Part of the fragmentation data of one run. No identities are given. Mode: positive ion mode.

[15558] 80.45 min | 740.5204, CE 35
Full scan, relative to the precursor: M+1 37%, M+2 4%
437.761[2]
599.494[4]
601.466[100]
643.331[2]
670.437[3]
724.486[3]

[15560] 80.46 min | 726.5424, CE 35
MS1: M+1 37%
337.297[16]
362.356[2]
363.162[2]
364.402[6]
388.336[18]
390.394[100]
435.418[2]
464.475[3]
549.354[5]
585.583[16]
630.738[2]
649.046[4]
656.382[3]
708.582[11]

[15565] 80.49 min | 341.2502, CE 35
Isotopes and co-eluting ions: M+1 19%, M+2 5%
84.013[3]
307.367[3]
325.340[100]

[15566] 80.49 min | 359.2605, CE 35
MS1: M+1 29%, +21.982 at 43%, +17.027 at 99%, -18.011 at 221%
223.165[3]
251.212[6]
265.273[12]
275.131[3]
323.362[2]
341.309[100]
342.201[4]

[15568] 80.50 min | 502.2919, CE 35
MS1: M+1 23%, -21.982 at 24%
203.217[3]
269.274[4]
287.318[3]
361.373[46]
382.808[2]
441.227[9]
484.228[100]

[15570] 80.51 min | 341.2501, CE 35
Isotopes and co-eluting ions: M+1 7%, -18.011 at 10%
217.084[3]
247.251[4]
305.214[3]
323.276[100]

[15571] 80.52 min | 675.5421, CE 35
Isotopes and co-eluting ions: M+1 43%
307.204[28]
333.269[12]
377.365[15]
418.400[45]
515.499[75]
516.304[11]
520.132[22]
532.735[13]
535.562[100]
541.402[14]
544.385[13]
599.428[31]
614.295[12]
622.433[46]
630.025[85]
657.373[24]
658.411[67]
659.451[97]

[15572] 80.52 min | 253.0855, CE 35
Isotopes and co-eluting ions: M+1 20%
82.925[8]
129.055[36]
147.003[9]
151.177[82]
151.832[36]
157.994[50]
183.193[88]
212.855[30]
224.873[15]
235.212[100]
238.180[15]

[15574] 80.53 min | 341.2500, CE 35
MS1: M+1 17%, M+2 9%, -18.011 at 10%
323.238[100]

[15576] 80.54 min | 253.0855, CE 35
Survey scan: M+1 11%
121.158[26]
129.106[19]
140.921[18]
147.170[9]
150.996[78]
152.162[6]
153.078[4]
155.002[13]
163.922[14]
166.071[13]
168.139[7]
176.886[5]
189.155[4]
194.929[21]
197.140[17]
207.049[35]
210.101[20]
211.041[20]
216.979[26]
235.218[100]
238.125[48]
239.028[10]

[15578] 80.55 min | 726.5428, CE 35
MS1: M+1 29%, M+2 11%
337.358[12]
363.089[2]
364.400[9]
365.393[3]
390.387[100]
549.786[3]
585.614[9]
699.171[4]
708.577[11]

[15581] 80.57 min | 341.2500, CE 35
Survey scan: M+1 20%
231.041[2]
247.186[5]
305.372[2]
323.279[100]

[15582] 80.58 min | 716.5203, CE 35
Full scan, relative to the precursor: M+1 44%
350.071[2]
403.050[4]
574.689[31]
575.598[100]
576.638[3]
697.855[8]
699.368[5]

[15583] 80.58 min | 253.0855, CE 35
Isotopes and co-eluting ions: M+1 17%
95.029[6]
108.874[6]
123.134[8]
128.969[17]
138.043[4]
138.933[5]
150.901[67]
154.880[5]
164.808[4]
172.821[4]
175.186[4]
191.074[10]
197.239[7]
207.172[7]
211.102[15]
217.182[24]
225.140[22]
230.976[4]
232.186[5]
235.174[100]
238.035[27]
241.205[6]

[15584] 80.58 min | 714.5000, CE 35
350.414[8]
351.279[3]
573.528[100]
665.818[3]

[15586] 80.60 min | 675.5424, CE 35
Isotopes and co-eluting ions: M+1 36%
281.005[5]
337.244[12]
338.220[6]
340.655[6]
363.414[4]
365.393[7]
379.305[5]
399.262[5]
446.266[8]
447.436[4]
448.854[4]
457.359[6]
505.561[4]
535.039[6]
540.258[6]
544.364[7]
580.978[7]
584.501[12]
587.734[13]
615.290[4]
656.452[7]
657.738[100]

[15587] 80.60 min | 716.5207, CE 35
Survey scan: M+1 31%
523.835[2]
574.260[8]
575.561[100]
595.364[2]
640.092[3]
697.678[4]
698.941[8]

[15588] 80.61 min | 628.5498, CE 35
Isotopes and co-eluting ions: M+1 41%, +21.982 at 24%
209.138[3]
291.125[5]
323.138[4]
327.315[5]
355.327[74]
383.341[59]
384.302[46]
412.336[6]
475.107[4]
481.187[3]
496.273[3]
499.299[5]
501.405[3]
509.760[3]
523.560[71]
524.506[100]
532.070[2]
579.862[4]
585.319[3]
598.596[8]
611.618[13]
612.586[4]

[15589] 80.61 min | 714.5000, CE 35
350.392[3]
351.390[4]
364.340[2]
436.906[3]
441.122[4]
573.561[100]

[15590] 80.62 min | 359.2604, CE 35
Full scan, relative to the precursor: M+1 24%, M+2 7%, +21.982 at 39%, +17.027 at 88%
124.979[3]
173.956[4]
183.170[3]
227.969[5]
240.241[4]
247.214[8]
265.161[10]
323.367[3]
336.244[6]
341.301[100]

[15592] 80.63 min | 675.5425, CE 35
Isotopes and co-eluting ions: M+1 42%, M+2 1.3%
343.313[5]
367.290[5]
388.472[6]
440.257[8]
474.566[10]
492.676[12]
589.306[10]
594.190[16]
598.860[4]
632.444[5]
643.697[5]
644.544[15]
657.539[100]

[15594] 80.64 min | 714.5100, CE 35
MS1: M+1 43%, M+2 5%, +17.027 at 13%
256.992[3]
320.355[9]
351.186[2]
376.148[7]
455.306[6]
483.413[2]
536.947[3]
540.487[3]
573.542[100]
669.249[3]
678.172[3]
696.517[3]

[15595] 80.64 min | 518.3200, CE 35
184.014[12]
400.863[2]
414.340[3]
436.360[3]
460.357[2]
472.334[2]
483.172[2]
487.286[2]
500.519[100]
501.435[4]

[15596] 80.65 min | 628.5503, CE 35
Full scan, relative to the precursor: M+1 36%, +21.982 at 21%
328.374[8]
355.358[64]
356.377[48]
380.857[5]
383.388[32]
384.435[31]
440.707[5]
476.007[4]
481.714[2]
496.594[5]
503.336[7]
523.559[42]
524.545[100]
541.462[4]
542.201[2]
545.487[7]
564.575[4]
580.499[9]
611.419[6]
612.463[2]

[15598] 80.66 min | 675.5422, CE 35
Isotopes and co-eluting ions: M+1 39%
269.002[11]
281.010[3]
331.169[16]
337.879[7]
339.813[5]
358.831[17]
378.428[7]
392.839[19]
474.577[5]
480.495[17]
515.344[12]
527.475[5]
571.325[8]
579.459[20]
598.651[12]
607.760[7]
626.746[17]
629.757[16]
631.083[12]
657.075[72]
657.730[100]
661.707[30]

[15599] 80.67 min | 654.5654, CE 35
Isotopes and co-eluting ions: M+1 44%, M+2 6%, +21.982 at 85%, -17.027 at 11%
355.250[96]
381.328[17]
383.295[32]
409.434[49]
521.435[3]
524.555[3]
549.574[100]
619.295[18]
636.305[7]
637.471[20]

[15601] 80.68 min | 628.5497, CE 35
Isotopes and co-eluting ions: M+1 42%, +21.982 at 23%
327.245[4]
355.276[42]
356.287[40]
383.352[26]
384.440[26]
457.271[3]
474.977[4]
523.388[27]
524.594[100]
549.758[2]
553.788[3]
582.004[2]
583.423[3]
612.021[9]

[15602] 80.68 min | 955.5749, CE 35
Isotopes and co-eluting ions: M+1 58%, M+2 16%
478.397[40]
479.400[30]
569.241[40]
576.930[36]
627.977[10]
698.932[12]
793.531[19]
810.473[8]
834.827[100]
876.145[23]
895.375[28]
913.056[12]

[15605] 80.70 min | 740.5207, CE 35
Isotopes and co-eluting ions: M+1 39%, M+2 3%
599.810[27]
600.632[100]

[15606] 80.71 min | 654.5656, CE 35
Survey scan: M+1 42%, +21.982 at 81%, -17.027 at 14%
355.325[100]
369.112[2]
381.325[16]
383.361[11]
409.473[46]
411.205[3]
432.046[2]
474.050[2]
500.733[2]
507.512[2]
508.232[2]
549.596[94]
597.380[3]
609.086[2]
618.287[3]
619.069[6]
633.976[4]
636.072[5]
637.340[17]
645.795[3]

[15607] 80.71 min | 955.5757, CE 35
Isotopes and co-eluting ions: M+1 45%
460.163[7]
478.354[100]
513.234[4]
626.646[5]
746.058[12]
867.589[4]
905.479[5]
919.551[2]
937.635[8]

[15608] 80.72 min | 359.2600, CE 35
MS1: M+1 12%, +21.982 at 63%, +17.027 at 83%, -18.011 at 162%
143.009[4]
200.102[6]
225.020[4]
244.155[4]
247.265[3]
251.251[26]
265.176[9]
266.312[2]
313.320[3]
341.241[100]
350.247[3]

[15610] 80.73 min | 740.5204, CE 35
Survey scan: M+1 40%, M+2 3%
599.539[100]

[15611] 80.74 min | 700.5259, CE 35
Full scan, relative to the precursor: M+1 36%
337.389[34]
364.287[100]
682.438[13]
683.354[3]

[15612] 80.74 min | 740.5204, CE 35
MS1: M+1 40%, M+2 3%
600.402[100]

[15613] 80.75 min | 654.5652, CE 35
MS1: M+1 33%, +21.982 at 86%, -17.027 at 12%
355.338[87]
381.384[17]
383.373[15]
409.433[40]
437.298[2]
521.430[6]
549.592[100]
619.280[5]
636.176[7]
637.380[19]

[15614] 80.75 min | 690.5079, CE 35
437.129[2]
487.535[2]
548.914[9]
549.590[100]
671.676[2]
672.417[2]
673.284[6]

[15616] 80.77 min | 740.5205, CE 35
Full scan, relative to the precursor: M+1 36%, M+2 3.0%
599.493[100]

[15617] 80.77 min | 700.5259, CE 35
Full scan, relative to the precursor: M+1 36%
337.341[24]
364.374[100]
465.557[2]
559.447[3]
665.181[3]
682.655[10]
683.448[3]

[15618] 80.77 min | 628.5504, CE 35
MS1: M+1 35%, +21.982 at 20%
279.255[3]
282.809[7]
327.336[5]
355.353[100]
383.429[42]
411.395[4]
416.870[3]
448.433[2]
523.524[83]
540.575[3]
565.600[2]
610.666[5]
620.478[2]

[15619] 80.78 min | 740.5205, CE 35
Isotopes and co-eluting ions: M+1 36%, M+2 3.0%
599.715[40]
600.648[100]

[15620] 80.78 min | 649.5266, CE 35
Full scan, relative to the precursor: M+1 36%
184.103[100]
211.177[8]
339.065[17]
453.391[15]
475.151[21]
508.332[14]
516.191[28]
527.117[35]
543.601[16]
613.648[54]
615.294[7]
631.390[93]

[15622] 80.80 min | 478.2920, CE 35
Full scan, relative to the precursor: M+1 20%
263.286[3]
337.301[75]
417.185[3]
460.307[100]

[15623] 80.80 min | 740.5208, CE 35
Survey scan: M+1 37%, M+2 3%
599.608[100]

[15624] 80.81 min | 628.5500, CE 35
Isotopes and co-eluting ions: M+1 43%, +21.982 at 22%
355.342[73]
383.360[45]
411.402[4]
475.209[2]
522.953[12]
523.620[100]
610.750[6]

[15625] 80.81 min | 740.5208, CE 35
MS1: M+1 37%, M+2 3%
595.412[2]
599.667[3]
600.509[5]
601.616[100]

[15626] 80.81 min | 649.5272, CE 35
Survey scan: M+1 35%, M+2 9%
184.140[100]
231.288[5]
337.301[2]
393.409[12]
399.313[15]
432.091[4]
500.425[3]
505.544[6]
516.262[5]
519.239[3]
533.188[2]
545.931[12]
548.502[5]
550.163[9]
560.452[3]
561.131[11]
563.367[4]
586.390[3]
591.208[8]
613.672[2]
630.287[6]
631.611[57]

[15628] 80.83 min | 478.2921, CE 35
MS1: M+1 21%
263.265[2]
337.298[66]
417.089[4]
460.209[100]

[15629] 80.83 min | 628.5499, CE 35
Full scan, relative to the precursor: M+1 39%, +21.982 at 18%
327.359[6]
355.389[91]
383.372[65]
411.404[7]
439.666[2]
523.503[100]
548.433[3]
610.468[3]
611.317[2]

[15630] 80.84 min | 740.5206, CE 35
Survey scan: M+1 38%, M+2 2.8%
496.268[3]
595.427[2]
599.318[4]
600.626[5]
601.595[100]

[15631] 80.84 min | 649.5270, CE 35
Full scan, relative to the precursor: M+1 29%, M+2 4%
184.095[100]
204.891[4]
246.957[7]
344.381[7]
345.399[10]
351.343[17]
435.313[6]
437.812[12]
451.361[16]
461.431[8]
551.786[38]
587.341[4]
591.299[4]
613.100[16]
631.733[81]

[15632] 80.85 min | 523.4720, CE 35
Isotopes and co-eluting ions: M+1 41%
346.941[23]
400.290[21]
471.290[17]
482.355[50]
487.099[19]
505.300[100]
507.743[16]

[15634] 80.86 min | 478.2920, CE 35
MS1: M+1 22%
263.277[3]
337.372[68]
417.227[4]
460.236[100]

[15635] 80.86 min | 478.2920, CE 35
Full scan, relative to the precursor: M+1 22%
337.304[24]
338.310[71]
418.153[2]
460.320[26]
461.285[100]

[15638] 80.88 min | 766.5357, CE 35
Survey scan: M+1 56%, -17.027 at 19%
525.144[3]
546.657[2]
627.607[100]
705.711[2]
726.803[4]
736.709[2]
744.591[4]
748.991[7]
750.652[3]
751.735[3]
755.619[4]

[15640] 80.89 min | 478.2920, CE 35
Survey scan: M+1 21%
337.238[11]
338.361[73]
375.321[2]
418.145[5]
461.147[100]
461.782[4]

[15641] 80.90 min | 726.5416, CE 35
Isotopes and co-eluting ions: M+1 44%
277.062[2]
292.067[9]
361.195[3]
363.393[7]
365.377[13]
388.306[10]
390.400[100]
521.619[2]
549.857[14]
577.423[13]
641.407[7]
708.769[28]

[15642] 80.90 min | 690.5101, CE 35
549.472[100]
601.864[2]
672.475[3]

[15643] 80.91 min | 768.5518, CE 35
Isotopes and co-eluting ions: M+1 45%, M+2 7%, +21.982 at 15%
594.632[2]
626.766[9]
627.567[100]
729.560[5]
750.183[2]

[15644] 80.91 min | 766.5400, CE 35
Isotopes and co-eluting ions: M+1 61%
624.989[6]
625.694[100]
723.261[3]
730.150[4]
748.562[7]

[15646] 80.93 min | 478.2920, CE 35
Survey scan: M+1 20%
246.183[2]
337.294[17]
338.367[60]
418.006[4]
460.264[15]
461.258[100]

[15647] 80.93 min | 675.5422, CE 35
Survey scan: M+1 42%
337.149[6]
432.403[4]
459.102[22]
496.240[6]
504.265[18]
508.389[5]
535.300[31]
545.342[7]
588.561[18]
592.350[3]
598.052[8]
616.255[3]
628.076[4]
633.179[22]
643.003[6]
644.631[21]
657.614[43]
658.413[100]

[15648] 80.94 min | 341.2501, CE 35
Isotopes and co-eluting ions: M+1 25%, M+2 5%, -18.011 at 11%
148.945[2]
203.140[2]
247.204[6]
283.224[2]
305.160[3]
323.333[100]

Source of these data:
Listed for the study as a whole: food metagenome, blank sample
Instrument: LTQ-FT (Thermo Fisher Scientific)
Run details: food: Cheeses (processed); organism: food metagenome
Study: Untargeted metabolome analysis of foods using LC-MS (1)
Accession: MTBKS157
